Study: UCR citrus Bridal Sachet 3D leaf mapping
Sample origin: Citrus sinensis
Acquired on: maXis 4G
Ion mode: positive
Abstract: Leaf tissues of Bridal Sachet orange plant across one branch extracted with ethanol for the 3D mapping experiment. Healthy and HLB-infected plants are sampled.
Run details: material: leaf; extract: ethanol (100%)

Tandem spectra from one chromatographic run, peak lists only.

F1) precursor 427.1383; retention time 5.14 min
<pre>
mass: 91.0546 | h: 7
mass: 185.0887 | h: 9
mass: 194.0865 | h: 9
mass: 237.0479 | h: 8
mass: 263.0472 | h: 18
mass: 367.0038 | h: 7
mass: 397.0850 | h: 8
mass: 425.1189 | h: 35
mass: 425.2503 | h: 11
mass: 427.1400 | h: 100
</pre>

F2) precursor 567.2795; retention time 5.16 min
<pre>
mass: 159.0262 | h: 9
mass: 194.1061 | h: 9
mass: 302.1911 | h: 10
mass: 351.0047 | h: 10
mass: 364.9365 | h: 9
mass: 395.2038 | h: 10
mass: 403.1069 | h: 14
mass: 488.1892 | h: 9
mass: 526.7717 | h: 9
mass: 567.2783 | h: 100
</pre>

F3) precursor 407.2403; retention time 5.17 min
<pre>
mass: 105.0543 | h: 5
mass: 211.0182 | h: 9
mass: 226.0477 | h: 4
mass: 229.0531 | h: 6
mass: 241.0748 | h: 28
mass: 249.0852 | h: 4
mass: 376.9095 | h: 5
mass: 405.1537 | h: 34
mass: 405.2227 | h: 6
mass: 407.2365 | h: 100
</pre>

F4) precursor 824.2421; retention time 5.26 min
<pre>
mass: 395.0726 | h: 24
mass: 396.0764 | h: 4
mass: 410.0959 | h: 10
mass: 425.1190 | h: 100
mass: 426.1219 | h: 16
mass: 623.1740 | h: 4
mass: 623.6782 | h: 4
</pre>

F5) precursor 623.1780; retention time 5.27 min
<pre>
mass: 233.0403 | h: 7
mass: 372.0586 | h: 7
mass: 387.1050 | h: 7
mass: 401.0658 | h: 45
mass: 402.0715 | h: 8
mass: 409.0839 | h: 9
mass: 416.0925 | h: 15
mass: 425.1074 | h: 11
mass: 594.1419 | h: 7
mass: 623.1764 | h: 100
</pre>

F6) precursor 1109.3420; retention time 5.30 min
<pre>
mass: 335.0509 | h: 5
mass: 365.0983 | h: 100
mass: 366.1002 | h: 21
mass: 395.0731 | h: 5
mass: 425.1195 | h: 41
mass: 426.1228 | h: 11
mass: 707.2106 | h: 17
mass: 708.2075 | h: 5
mass: 767.2305 | h: 16
mass: 768.2315 | h: 8
</pre>

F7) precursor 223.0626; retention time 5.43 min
<pre>
mass: 133.0015 | h: 37
mass: 149.0114 | h: 74
mass: 174.0747 | h: 100
mass: 190.0285 | h: 42
mass: 208.0498 | h: 51
mass: 210.0089 | h: 56
</pre>

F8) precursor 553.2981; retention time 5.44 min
<pre>
mass: 123.9583 | h: 10
mass: 305.9565 | h: 11
mass: 369.2351 | h: 10
mass: 391.2635 | h: 10
mass: 439.1340 | h: 10
mass: 463.2899 | h: 10
mass: 474.2051 | h: 10
mass: 551.2356 | h: 15
mass: 551.2819 | h: 70
mass: 553.2923 | h: 100
</pre>

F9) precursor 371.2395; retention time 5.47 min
<pre>
mass: 279.1411 | h: 9
mass: 299.0928 | h: 16
mass: 311.0879 | h: 13
mass: 314.9947 | h: 7
mass: 323.1085 | h: 10
mass: 342.1167 | h: 8
mass: 345.0564 | h: 9
mass: 369.2194 | h: 12
mass: 369.2764 | h: 7
mass: 371.2370 | h: 100
</pre>

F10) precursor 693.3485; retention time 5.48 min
<pre>
mass: 132.0813 | h: 8
mass: 207.7907 | h: 9
mass: 255.1574 | h: 9
mass: 311.0843 | h: 13
mass: 343.0854 | h: 8
mass: 373.1043 | h: 11
mass: 373.1425 | h: 9
mass: 437.8563 | h: 9
mass: 469.2343 | h: 10
mass: 693.3470 | h: 100
</pre>

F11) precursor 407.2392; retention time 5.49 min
<pre>
mass: 233.0182 | h: 2
mass: 277.9949 | h: 2
mass: 283.0694 | h: 2
mass: 349.6528 | h: 2
mass: 361.0582 | h: 2
mass: 362.1609 | h: 2
mass: 363.1632 | h: 2
mass: 367.1142 | h: 3
mass: 405.2677 | h: 4
mass: 407.2397 | h: 100
</pre>

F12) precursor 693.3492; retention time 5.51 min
<pre>
mass: 145.1014 | h: 13
mass: 166.1277 | h: 10
mass: 167.1055 | h: 13
mass: 189.1183 | h: 11
mass: 303.1628 | h: 10
mass: 351.2583 | h: 13
mass: 368.8605 | h: 10
mass: 425.0806 | h: 24
mass: 455.1251 | h: 10
mass: 693.3493 | h: 100
</pre>

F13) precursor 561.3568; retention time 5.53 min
<pre>
mass: 166.1321 | h: 4
mass: 181.0480 | h: 5
mass: 227.0114 | h: 5
mass: 318.1795 | h: 5
mass: 351.2544 | h: 6
mass: 402.6552 | h: 4
mass: 429.2855 | h: 5
mass: 491.7447 | h: 5
mass: 559.3480 | h: 13
mass: 561.3616 | h: 100
</pre>

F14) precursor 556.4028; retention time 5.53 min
<pre>
mass: 117.0897 | h: 56
mass: 175.1356 | h: 35
mass: 337.1167 | h: 15
mass: 360.3921 | h: 17
mass: 375.0445 | h: 16
mass: 434.3885 | h: 18
mass: 475.5702 | h: 15
mass: 482.1080 | h: 14
mass: 541.4009 | h: 26
mass: 556.4100 | h: 100
</pre>

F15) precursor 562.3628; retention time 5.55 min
<pre>
mass: 130.9919 | h: 14
mass: 281.1024 | h: 14
mass: 371.0763 | h: 13
mass: 450.0438 | h: 13
mass: 456.5343 | h: 16
mass: 498.1881 | h: 14
mass: 544.9640 | h: 23
mass: 546.7040 | h: 14
mass: 559.3518 | h: 14
mass: 562.3668 | h: 100
</pre>

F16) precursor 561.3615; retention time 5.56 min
<pre>
mass: 119.0769 | h: 5
mass: 267.1643 | h: 6
mass: 269.1695 | h: 8
mass: 331.0424 | h: 5
mass: 390.1543 | h: 6
mass: 536.1119 | h: 5
mass: 541.4064 | h: 5
mass: 541.4469 | h: 7
mass: 558.4020 | h: 5
mass: 561.3625 | h: 100
</pre>

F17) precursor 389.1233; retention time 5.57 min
<pre>
mass: 186.0760 | h: 7
mass: 285.0839 | h: 8
mass: 313.0735 | h: 18
mass: 331.0693 | h: 12
mass: 356.0892 | h: 18
mass: 359.0701 | h: 8
mass: 371.2271 | h: 8
mass: 373.0872 | h: 11
mass: 374.1074 | h: 8
mass: 389.1265 | h: 100
</pre>

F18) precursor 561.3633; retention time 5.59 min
<pre>
mass: 173.1405 | h: 8
mass: 218.1779 | h: 9
mass: 266.1635 | h: 9
mass: 268.1661 | h: 8
mass: 268.9112 | h: 8
mass: 392.9049 | h: 8
mass: 451.0268 | h: 9
mass: 495.5680 | h: 8
mass: 559.2388 | h: 10
mass: 561.3563 | h: 100
</pre>

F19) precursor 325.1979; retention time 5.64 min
<pre>
mass: 95.0914 | h: 6
mass: 135.1151 | h: 4
mass: 163.1116 | h: 3
mass: 197.0332 | h: 7
mass: 243.0079 | h: 4
mass: 251.0071 | h: 6
mass: 284.1540 | h: 5
mass: 287.0093 | h: 4
mass: 323.1432 | h: 100
mass: 325.1968 | h: 59
</pre>

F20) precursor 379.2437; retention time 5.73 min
<pre>
mass: 159.0128 | h: 7
mass: 165.0526 | h: 6
mass: 208.0067 | h: 7
mass: 263.2027 | h: 6
mass: 287.0841 | h: 6
mass: 289.0455 | h: 7
mass: 299.1212 | h: 7
mass: 325.2099 | h: 6
mass: 334.2267 | h: 7
mass: 379.2466 | h: 100
</pre>

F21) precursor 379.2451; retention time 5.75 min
<pre>
mass: 112.9918 | h: 7
mass: 147.0043 | h: 9
mass: 216.1740 | h: 9
mass: 245.0582 | h: 7
mass: 247.0865 | h: 9
mass: 255.0530 | h: 10
mass: 320.2520 | h: 7
mass: 356.1670 | h: 9
mass: 377.1516 | h: 8
mass: 379.2430 | h: 100
</pre>

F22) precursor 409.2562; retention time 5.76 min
<pre>
mass: 228.9139 | h: 4
mass: 283.1371 | h: 8
mass: 321.1507 | h: 5
mass: 362.9372 | h: 6
mass: 372.0064 | h: 8
mass: 396.0879 | h: 13
mass: 406.7246 | h: 8
mass: 407.1779 | h: 6
mass: 409.2557 | h: 100
</pre>

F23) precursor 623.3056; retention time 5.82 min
<pre>
mass: 246.2869 | h: 4
mass: 280.0999 | h: 3
mass: 323.1464 | h: 49
mass: 324.1519 | h: 10
mass: 350.1665 | h: 4
mass: 514.9421 | h: 4
mass: 563.3950 | h: 3
mass: 620.4341 | h: 5
mass: 621.3233 | h: 4
mass: 621.4147 | h: 100
</pre>

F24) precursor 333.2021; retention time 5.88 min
<pre>
mass: 108.0870 | h: 5
mass: 145.0507 | h: 4
mass: 173.1194 | h: 4
mass: 239.1415 | h: 5
mass: 240.2060 | h: 5
mass: 257.9938 | h: 5
mass: 299.0903 | h: 4
mass: 305.1681 | h: 5
mass: 317.0199 | h: 4
mass: 333.2036 | h: 100
</pre>

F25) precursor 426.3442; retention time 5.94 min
<pre>
mass: 117.0898 | h: 75
mass: 175.1344 | h: 100
mass: 233.1743 | h: 20
mass: 301.0668 | h: 16
mass: 323.1673 | h: 13
mass: 329.0661 | h: 49
mass: 330.0683 | h: 57
mass: 409.3156 | h: 53
mass: 410.3218 | h: 12
mass: 426.3402 | h: 68
</pre>

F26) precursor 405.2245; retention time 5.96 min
<pre>
mass: 117.0900 | h: 4
mass: 289.0341 | h: 2
mass: 332.0585 | h: 2
mass: 347.0672 | h: 7
mass: 357.0609 | h: 3
mass: 375.0713 | h: 10
mass: 376.0687 | h: 2
mass: 390.0938 | h: 3
mass: 403.1378 | h: 2
mass: 405.2258 | h: 100
</pre>

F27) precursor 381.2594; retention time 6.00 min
<pre>
mass: 83.0839 | h: 11
mass: 112.9914 | h: 12
mass: 217.0878 | h: 9
mass: 223.1233 | h: 16
mass: 319.9895 | h: 15
mass: 366.0782 | h: 11
mass: 379.1656 | h: 9
mass: 379.2391 | h: 9
mass: 381.2635 | h: 100
</pre>

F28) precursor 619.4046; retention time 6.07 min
<pre>
mass: 189.1113 | h: 9
mass: 255.0208 | h: 6
mass: 308.6677 | h: 7
mass: 355.1465 | h: 7
mass: 409.0359 | h: 5
mass: 555.1439 | h: 6
mass: 616.1766 | h: 6
mass: 616.4680 | h: 10
mass: 617.3925 | h: 18
mass: 619.4016 | h: 100
</pre>

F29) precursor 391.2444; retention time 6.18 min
<pre>
mass: 183.0297 | h: 4
mass: 305.1166 | h: 3
mass: 313.0691 | h: 5
mass: 331.0754 | h: 6
mass: 341.0614 | h: 7
mass: 359.0726 | h: 9
mass: 371.6935 | h: 3
mass: 374.1061 | h: 7
mass: 389.1216 | h: 41
mass: 391.2452 | h: 100
</pre>

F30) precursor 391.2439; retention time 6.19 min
<pre>
mass: 245.0690 | h: 4
mass: 255.1693 | h: 9
mass: 313.0731 | h: 6
mass: 322.9074 | h: 4
mass: 341.0642 | h: 7
mass: 356.0855 | h: 9
mass: 359.0781 | h: 10
mass: 373.0965 | h: 5
mass: 389.1219 | h: 45
mass: 391.2474 | h: 100
</pre>
